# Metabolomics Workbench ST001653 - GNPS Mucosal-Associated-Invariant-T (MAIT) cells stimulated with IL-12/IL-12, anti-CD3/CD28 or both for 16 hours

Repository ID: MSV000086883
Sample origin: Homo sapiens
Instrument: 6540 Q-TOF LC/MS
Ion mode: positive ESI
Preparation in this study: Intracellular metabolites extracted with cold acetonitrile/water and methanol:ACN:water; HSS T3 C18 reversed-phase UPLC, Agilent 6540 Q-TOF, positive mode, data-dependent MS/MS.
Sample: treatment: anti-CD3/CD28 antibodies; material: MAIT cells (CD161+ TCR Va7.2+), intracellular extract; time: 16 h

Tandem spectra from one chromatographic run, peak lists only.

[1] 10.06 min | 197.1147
strong (>30%): 84.959 87.959 93.001 96.960 108.950 118.088 134.104 140.108
medium (5-30%): 93.021 114.084 118.114 138.959 140.164
weak (<5%): 85.002

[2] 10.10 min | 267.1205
strong (>30%): 79.056 88.076 89.058 113.965 160.078 168.087 179.103 180.861 209.076 216.117
medium (5-30%): 89.092 114.010 124.041 127.084 147.113 163.071 163.104 251.089

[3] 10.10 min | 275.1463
strong (>30%): 69.070 102.091 112.991 115.006 128.033 136.062 144.938 173.050 275.145
medium (5-30%): 111.980 111.991 112.074 115.049 145.019 228.198 230.175 231.215 241.290

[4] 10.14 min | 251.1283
strong (>30%): 90.903 104.106 239.138 251.125
medium (5-30%): 84.959 104.136 136.063 136.114 136.919 166.912 170.947 196.866 204.911
weak (<5%): 186.199 201.939

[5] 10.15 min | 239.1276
strong (>30%): 89.058 121.100 123.008 202.108
medium (5-30%): 95.082 137.150 166.967 202.184 221.909

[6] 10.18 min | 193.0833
strong (>30%): 67.946 93.056 96.051 121.103 133.955 140.105 142.991 148.910 152.961
medium (5-30%): 103.004 103.018 105.960 153.179 153.976 191.084
weak (<5%): 140.146 153.012 163.185

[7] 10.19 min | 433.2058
strong (>30%): 433.202
medium (5-30%): 72.080 155.069 207.069 307.080 368.094 389.173
weak (<5%): 101.086 217.274 230.038 280.827 293.223 304.146 307.099 311.772 319.210 342.304 346.831

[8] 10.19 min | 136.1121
strong (>30%): 62.983 105.034 136.110
medium (5-30%): 63.086 81.936 94.057 102.011
weak (<5%): 63.019 63.068 83.003 94.085 121.038

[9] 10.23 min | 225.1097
strong (>30%): 84.958 86.098 90.976 114.969 120.949 156.886 157.890 175.074 178.899 184.034 208.149
medium (5-30%): 75.903 184.089 184.103 208.196
weak (<5%): 91.021 115.015 178.938

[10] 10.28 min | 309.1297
strong (>30%): 116.070 126.072 150.053 162.127 177.058 207.070 210.104 218.874 223.095 226.855 250.911 253.104 309.129
medium (5-30%): 147.886 162.150 210.850 217.861 225.907

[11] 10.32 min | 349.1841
strong (>30%): 349.183
medium (5-30%): 86.975 136.929 160.132 256.880 258.306 276.134
weak (<5%): 116.105 119.130 130.998 136.058 141.054 201.029 206.117 221.774 247.086 255.104 293.134

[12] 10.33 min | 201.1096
strong (>30%): 62.060 102.091
medium (5-30%): 70.956 76.929 84.962 95.083 113.041 115.976 128.871 134.977 163.914 169.051 201.110
weak (<5%): 62.092

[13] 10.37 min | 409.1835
strong (>30%): 409.183
medium (5-30%): 80.947 85.085 100.022 266.135 277.094 282.994 307.143 319.121 321.116 322.121 337.803 344.784 349.004 362.323 365.147 366.157 391.220

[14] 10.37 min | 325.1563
strong (>30%): 89.058 110.071 114.054 126.893 147.042 195.123 209.149
medium (5-30%): 133.085 160.979 171.863 171.879 195.166 201.050 206.118 206.133 233.835 271.815 281.067

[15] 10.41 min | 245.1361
strong (>30%): 245.136
medium (5-30%): 62.981 84.957 88.074 106.085 148.823 159.980 170.095 176.858
weak (<5%): 63.009 83.083 106.127 145.137 168.127 169.985 176.892 180.902 181.878

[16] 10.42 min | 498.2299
strong (>30%): 411.161 498.231
medium (5-30%): 150.940 198.148 404.865 412.158
weak (<5%): 255.050 336.119 367.172 370.149 385.263 385.287 386.351 411.974 412.014 437.139 450.545

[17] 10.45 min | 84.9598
strong (>30%): 84.910 84.960
medium (5-30%): 84.938 84.999

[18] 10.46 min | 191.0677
strong (>30%): 71.049 96.962 122.969
medium (5-30%): 85.112 96.990
weak (<5%): 97.019 135.025

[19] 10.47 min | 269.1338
strong (>30%): 78.947 80.025 85.065 143.095 153.100 163.073 172.116 180.973 203.103 223.130 229.835
medium (5-30%): 70.064 143.144 153.131 163.127 237.075 237.294 252.127

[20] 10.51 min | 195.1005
strong (>30%): 67.052 70.980 93.974 109.955 124.963 154.908 156.887
medium (5-30%): 94.004 95.085 162.190 167.037
weak (<5%): 67.094 94.022 156.922

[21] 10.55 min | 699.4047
strong (>30%): 699.407
medium (5-30%): 150.012 343.329 416.219 419.062 504.026 517.917 550.769 568.616 603.861 608.624 639.660 648.486 658.149
weak (<5%): 81.071 285.194 541.134 695.358

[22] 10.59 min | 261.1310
strong (>30%): 105.000 133.878 261.130
medium (5-30%): 74.931 81.068 81.106 85.030 90.044 105.026 105.952 127.038 148.060 204.138
weak (<5%): 74.948 105.959 133.921

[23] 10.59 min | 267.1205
strong (>30%): 99.044 123.043 144.063 152.881 153.101 162.090 174.876 180.104 210.070 218.929 223.175
medium (5-30%): 84.960 141.054 162.124 181.083 181.915 222.941 225.112

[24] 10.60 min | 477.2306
strong (>30%): 477.230
medium (5-30%): 203.055 213.069 230.143 343.833 405.479 418.299
weak (<5%): 199.073 216.058 229.152 300.037 318.822 331.008 350.992 357.090 393.755 403.104 422.106

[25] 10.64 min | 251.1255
strong (>30%): 84.959 134.943 160.153 170.998 206.054 217.909 251.122
medium (5-30%): 123.040 152.921 160.179 164.874 172.222 204.906 210.845 233.915
weak (<5%): 84.992 197.083 212.218

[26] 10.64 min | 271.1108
strong (>30%): 93.069 125.094 140.915 156.889 196.038 213.100 215.131
medium (5-30%): 102.090 125.124 145.015 187.028 213.177 228.250 237.065 239.049 239.126
weak (<5%): 93.113 214.904

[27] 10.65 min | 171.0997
strong (>30%): 83.086 101.939 109.957 120.952
medium (5-30%): 72.936 83.007 83.106 91.089 96.938 96.959 118.909 121.159 122.966
weak (<5%): 90.900 101.985

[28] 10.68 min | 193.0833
strong (>30%): 84.959 86.095 92.048 109.071 114.975 152.980
medium (5-30%): 84.999 92.068 109.127 111.077
weak (<5%): 70.081 153.007

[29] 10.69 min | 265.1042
strong (>30%): 152.069 192.881 202.159 219.096 224.880 232.081 235.092 249.110 265.103
medium (5-30%): 129.986 152.113 166.098 195.091 195.109 212.946 224.919 232.125 258.167

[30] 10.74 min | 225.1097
strong (>30%): 102.948 123.118 135.094 154.948 161.067 183.077 189.042
medium (5-30%): 95.085 99.084 155.018
weak (<5%): 141.985 183.156 189.089

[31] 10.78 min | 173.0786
strong (>30%): 70.063 71.068 90.903 92.899 96.959 97.966 100.932 101.941
medium (5-30%): 73.944 101.968 112.969 124.958 131.070 135.926 145.099 156.045 161.191
weak (<5%): 100.973

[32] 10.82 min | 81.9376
strong (>30%): 62.482 65.964 81.935
medium (5-30%): 64.464
weak (<5%): 62.523 65.993

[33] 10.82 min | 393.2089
strong (>30%): 393.208
medium (5-30%): 166.086 178.071 183.937 250.886 258.790 306.130 316.210 334.788 347.128 376.211 378.186
weak (<5%): 189.069 314.923 321.787 322.027 352.066 377.189

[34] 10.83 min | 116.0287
strong (>30%): 60.985 70.064 72.079 74.930 78.998
medium (5-30%): 60.930 61.088 72.945 74.954 75.004

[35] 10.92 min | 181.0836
strong (>30%): 80.965 97.969 100.931
medium (5-30%): 91.053 92.967 96.936 98.948 98.967 99.044 101.948 113.963 123.039 124.953 140.961 145.020 154.907 165.085 171.858

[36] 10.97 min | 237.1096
strong (>30%): 74.973 81.043 84.960 101.947 108.056 149.058 197.048 202.905 207.097
medium (5-30%): 75.015 101.975 151.076 173.133 179.069 194.150 202.940 217.833 237.107

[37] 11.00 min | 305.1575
strong (>30%): 305.157
medium (5-30%): 76.019 105.035 225.066
weak (<5%): 84.958 85.096 105.066 163.082 215.127 219.097 225.134 229.044 232.910 245.054 245.090

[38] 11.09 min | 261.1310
strong (>30%): 261.131
medium (5-30%): 72.082 84.959 85.028 109.969 120.008 174.090 181.087 188.964
weak (<5%): 84.997 110.011 168.914 181.152 188.999 193.104 202.186 225.901 249.873

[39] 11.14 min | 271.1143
strong (>30%): 84.959 93.071 112.897 116.068 130.908 155.051 195.098 235.105 238.846
medium (5-30%): 85.049 132.109 155.084 235.150 236.086
weak (<5%): 183.119 188.998 235.172

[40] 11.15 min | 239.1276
strong (>30%): 68.061 89.060 222.916
medium (5-30%): 66.939 102.089 115.075 134.997 151.921 161.024 166.085 168.029 199.058 212.080
weak (<5%): 69.889

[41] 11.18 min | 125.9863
strong (>30%): 84.960
medium (5-30%): 68.024 84.940 98.960
weak (<5%): 68.982 84.999 118.967

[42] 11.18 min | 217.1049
strong (>30%): 78.055 95.990 109.945 111.042 111.105 113.977 114.995 132.904 142.157 155.069
medium (5-30%): 111.142 139.962 142.188 160.080
weak (<5%): 96.044 114.021 115.045

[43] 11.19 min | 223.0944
strong (>30%): 91.054 93.100 98.946 112.969
medium (5-30%): 61.923 106.063 106.072 112.998 137.962 138.962 156.891 164.070

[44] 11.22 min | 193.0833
strong (>30%): 88.074 89.058 111.078 122.971 133.989 152.900 171.116
medium (5-30%): 88.106 89.081 123.057 135.073 139.121 152.939
weak (<5%): 111.111 123.034 152.961 154.050

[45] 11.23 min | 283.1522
strong (>30%): 283.151
medium (5-30%): 70.067 74.060 86.095 94.064 95.025 123.122 124.114 132.101 151.039 164.869 195.030 195.098 208.978 209.898 236.240 265.137
weak (<5%): 80.946

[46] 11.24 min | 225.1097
strong (>30%): 90.976 109.078 111.984 118.062 123.082 156.889 194.112
medium (5-30%): 96.939 165.938 180.099
weak (<5%): 123.039 123.112 123.136 156.943 180.123

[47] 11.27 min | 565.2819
strong (>30%): 565.282
medium (5-30%): 110.079 145.048 270.105 345.911 410.939 441.030 458.894 526.831
weak (<5%): 72.080 162.022 184.169 350.893 362.920 438.967 499.309 527.715 552.288

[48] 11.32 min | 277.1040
strong (>30%): 93.043 150.920 184.072 189.087 216.874 219.157 235.093 277.102
medium (5-30%): 77.078 154.961 155.124 177.976 194.134 216.912 229.077 232.115 254.165
weak (<5%): 93.071

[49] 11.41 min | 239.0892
strong (>30%): 84.958 89.057 91.055 121.006 138.962 207.101 208.068

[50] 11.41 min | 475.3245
strong (>30%): 475.323
medium (5-30%): 60.043 96.079 132.984 201.110 305.157 308.087 310.875 340.395 360.782 369.753 396.730
weak (<5%): 130.086 132.996 202.988 229.157 427.821 429.024

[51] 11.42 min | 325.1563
strong (>30%): 84.959 87.042 90.060 123.042 123.115 162.091 235.856 262.011 290.098 325.157
medium (5-30%): 80.947 143.157 145.015 145.887 164.115 239.086 262.047 308.092

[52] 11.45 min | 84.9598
strong (>30%): 77.943
medium (5-30%): 74.341 77.978

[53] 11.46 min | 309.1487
strong (>30%): 205.055 212.952 253.142 309.149
medium (5-30%): 148.042 194.086 201.840 206.898 252.091 263.965
weak (<5%): 166.174 188.071 220.951 224.070 253.235 278.144 299.143 307.320

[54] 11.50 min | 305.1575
strong (>30%): 305.157
medium (5-30%): 137.961 224.829 227.135 259.769 263.120
weak (<5%): 128.016 130.048 177.051 179.152 213.979 213.999 230.881 230.902 245.881 248.162 263.191

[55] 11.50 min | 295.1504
strong (>30%): 68.942 80.947 148.995 181.002 191.066 191.103 295.154
medium (5-30%): 80.965 86.906 102.089 142.928 149.027 171.928 179.065 190.014 195.062 205.080 222.912

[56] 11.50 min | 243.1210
strong (>30%): 97.049 124.936 151.110 180.900 243.118
medium (5-30%): 84.874 101.062 111.080 127.023 142.920 147.114 156.991 180.935 230.167
weak (<5%): 97.101 101.079 136.070

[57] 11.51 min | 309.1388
strong (>30%): 96.962 97.969 110.060 119.077 139.035 178.218 195.030 198.112 205.068 219.842 250.909 251.125 279.154
medium (5-30%): 123.043 139.057 181.081 193.083 249.107

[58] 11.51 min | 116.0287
strong (>30%): 60.043 72.987 104.063
medium (5-30%): 104.097
weak (<5%): 104.108

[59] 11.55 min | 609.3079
strong (>30%): 609.308
medium (5-30%): 308.087 437.184 441.941 474.690 477.786 478.218 527.761 563.236 575.345
weak (<5%): 454.210 476.991 480.667 494.378 495.744 521.388 579.222 594.727

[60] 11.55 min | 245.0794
strong (>30%): 79.052 83.975 91.982 139.005 159.092 196.100
medium (5-30%): 84.002 109.098 111.081 159.125 205.200
weak (<5%): 156.933

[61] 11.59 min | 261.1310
strong (>30%): 261.131
medium (5-30%): 85.084 91.054 159.152 167.923 245.071
weak (<5%): 62.981 84.960 85.035 91.096 163.069 245.129 257.056

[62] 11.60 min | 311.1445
strong (>30%): 83.011 103.042 109.036 122.057 123.038 126.010 170.976 181.082 194.084 214.856 223.094 232.871 239.046 253.140 294.168
medium (5-30%): 125.974 233.836 311.145

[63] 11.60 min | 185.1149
strong (>30%): 71.953 82.073 86.965 95.084 98.960 100.964 100.989 104.889 115.959 122.968 130.157 135.011 145.043
medium (5-30%): 86.077 96.959 109.065 112.074 127.040

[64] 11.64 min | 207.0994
strong (>30%): 83.086 139.083 149.083
medium (5-30%): 129.156 139.109 149.111 157.943 166.207
weak (<5%): 139.139 149.150

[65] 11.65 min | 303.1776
strong (>30%): 303.178
medium (5-30%): 82.943 123.078 136.063 145.046 203.039 215.019 215.056 243.149 244.959 245.906
weak (<5%): 71.091 144.959 145.082 191.219 195.037 210.076 222.246

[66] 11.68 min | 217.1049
strong (>30%): 60.043 113.059 128.870 136.932 172.113 214.919
medium (5-30%): 60.061 105.995 214.972
weak (<5%): 113.090

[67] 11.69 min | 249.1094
strong (>30%): 81.071 84.959 98.960 134.030 145.141 167.065 167.927 211.023 218.156 220.109 249.112
medium (5-30%): 81.112 96.046 167.092 209.081 231.081
weak (<5%): 84.999 167.988

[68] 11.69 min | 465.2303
strong (>30%): 465.232
medium (5-30%): 71.048 84.080 86.096 90.976 164.930 267.931 344.054
weak (<5%): 80.075 156.917 335.864 341.241 341.287 344.123 355.809 401.949 402.956 448.694

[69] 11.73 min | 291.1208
strong (>30%): 85.973 89.060 114.001 142.122 291.120
medium (5-30%): 84.959 88.073 98.914 129.875 142.155 168.039 198.929 230.175 236.934 247.100 277.097 277.996
weak (<5%): 247.745

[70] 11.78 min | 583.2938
strong (>30%): 583.292
medium (5-30%): 164.056 367.108 393.223 432.796 443.747 454.053 512.221 524.250
weak (<5%): 160.944 186.118 287.168 374.888 398.237 455.179 494.711 498.841 525.279

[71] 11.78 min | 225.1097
strong (>30%): 79.052 84.959 90.976 93.975 98.945 148.083 156.889 225.109
medium (5-30%): 123.010 145.955 153.096 156.926 178.027 202.122

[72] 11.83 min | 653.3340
strong (>30%): 653.334
medium (5-30%): 73.084 82.947 187.109 401.203 404.179 517.250 557.313 560.679 563.882 608.792 619.660
weak (<5%): 447.692 454.475 473.237 560.929 590.302 603.986

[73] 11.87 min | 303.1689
strong (>30%): 74.069 93.068 130.881 131.025 145.017 163.973 165.002 211.073 238.064 259.138
medium (5-30%): 93.108 93.123 145.040 167.097 227.977 259.189

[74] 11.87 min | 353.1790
strong (>30%): 103.073 114.037 128.047 150.026 161.129 171.121 182.083 186.942 220.069 239.035 244.870 252.156 261.022 293.145 337.816
medium (5-30%): 123.115 217.064 318.174
